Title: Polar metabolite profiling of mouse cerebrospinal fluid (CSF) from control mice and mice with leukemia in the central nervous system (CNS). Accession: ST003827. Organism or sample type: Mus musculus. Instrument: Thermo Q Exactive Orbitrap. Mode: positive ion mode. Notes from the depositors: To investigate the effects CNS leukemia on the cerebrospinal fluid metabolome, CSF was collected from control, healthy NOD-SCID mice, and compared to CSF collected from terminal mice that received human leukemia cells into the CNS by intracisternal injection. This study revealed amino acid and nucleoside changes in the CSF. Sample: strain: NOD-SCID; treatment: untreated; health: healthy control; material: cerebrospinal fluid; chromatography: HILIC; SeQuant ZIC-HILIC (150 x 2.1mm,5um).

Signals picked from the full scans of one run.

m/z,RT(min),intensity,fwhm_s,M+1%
130.159,0.14,5.4e6,18,-
74.096,0.31,8.8e7,12,-
74.096,0.46,7.0e7,9,-
111.092,0.46,5.8e6,24,-
130.159,0.46,2.8e6,16,-
132.065,0.51,3.4e6,34,-
74.096,0.59,6.4e7,7,-
74.096,0.69,5.5e7,9,-
74.096,0.74,5.5e7,6,-
74.096,0.79,5.1e7,4,-
74.096,0.86,4.9e7,10,-
83.060,0.98,4.7e6,16,-
132.065,1.15,3.3e6,11,-
74.096,1.20,4.5e7,18,-
74.096,1.47,3.8e7,24,-
434.779,1.66,8.5e6,13,49
290.188,1.66,6.5e6,10,49
350.206,1.66,3.8e6,11,37
300.198,1.69,1.0e7,11,36
256.850,1.69,6.4e6,10,47
384.771,1.72,8.7e6,14,50
293.190,1.74,1.2e7,14,31
488.299,1.74,1.2e7,16,31
391.072,1.74,7.0e6,6,-
449.347,1.77,7.1e7,14,26
393.285,1.77,6.7e7,16,22
421.316,1.77,5.4e7,14,25
376.258,1.77,2.8e7,14,-
388.211,1.77,1.1e7,14,22
380.190,1.77,3.5e6,13,18
267.171,1.80,1.6e7,14,13
585.373,1.80,4.3e6,14,30
442.036,1.82,2.1e7,9,19
474.008,1.82,1.2e7,11,18
870.993,1.82,6.7e6,13,41
343.153,1.82,6.0e6,16,25
352.159,1.82,4.8e6,13,14
470.067,1.82,4.3e6,16,18
149.059,1.85,8.1e7,13,10
460.268,1.85,6.9e7,13,29
360.179,1.85,5.0e7,13,22
315.122,1.85,3.3e7,11,19
415.210,1.85,3.0e7,14,25
332.148,1.85,2.6e7,13,18
432.237,1.85,2.5e7,14,26
243.182,1.85,2.3e7,17,25
446.991,1.85,1.8e7,11,18
163.075,1.85,1.4e7,19,10
377.262,1.85,6.4e6,14,21
485.357,1.85,6.0e6,13,29
502.039,1.85,4.8e6,17,26
416.227,1.85,4.3e6,13,23
486.264,1.85,3.8e6,13,31
478.964,1.85,3.5e6,13,17
462.965,1.85,2.9e6,13,16
311.184,1.88,7.0e6,9,20
118.065,1.88,4.6e6,14,9
356.242,1.88,4.2e6,9,20
382.294,1.88,2.8e6,9,22
105.033,1.88,2.7e6,14,-
316.211,1.90,6.8e6,11,18
228.232,1.90,5.7e6,13,15
288.252,1.90,3.3e6,11,19
239.127,1.93,4.0e6,11,-
228.195,1.93,3.1e6,13,-
361.094,1.95,2.9e6,8,-
613.349,1.98,3.5e7,11,35
652.302,1.98,1.9e7,9,38
217.106,1.98,1.1e7,9,10
296.104,1.98,3.7e6,14,-
558.268,1.98,3.4e6,9,-
251.184,2.01,4.7e6,10,-
544.253,2.01,4.3e6,10,-
546.268,2.01,3.8e6,8,26
238.086,2.03,2.4e7,19,14
238.109,2.03,1.7e7,16,21
239.097,2.03,1.6e7,21,-
630.299,2.03,4.8e6,11,27
152.026,2.03,4.0e6,17,-
238.126,2.03,3.6e6,14,-
476.305,2.03,2.7e6,10,-
238.099,2.06,3.9e9,17,14
125.015,2.06,8.9e7,10,-
220.088,2.06,2.3e7,16,-
222.085,2.06,6.7e6,17,19
83.060,2.06,6.2e6,35,-
241.093,2.06,5.3e6,16,-
432.279,2.06,4.7e6,10,-
274.200,2.06,4.3e6,14,-
238.089,2.09,2.2e7,16,-
165.046,2.09,3.2e6,21,-
238.082,2.11,8.5e6,17,-
237.999,2.11,7.3e6,14,14
388.253,2.11,6.9e6,10,-
163.031,2.11,6.5e6,21,17
115.054,2.11,4.3e6,17,-
170.117,2.11,3.7e6,13,-
238.122,2.11,3.0e6,17,-
125.015,2.14,1.1e8,10,7
228.159,2.14,1.0e8,10,12
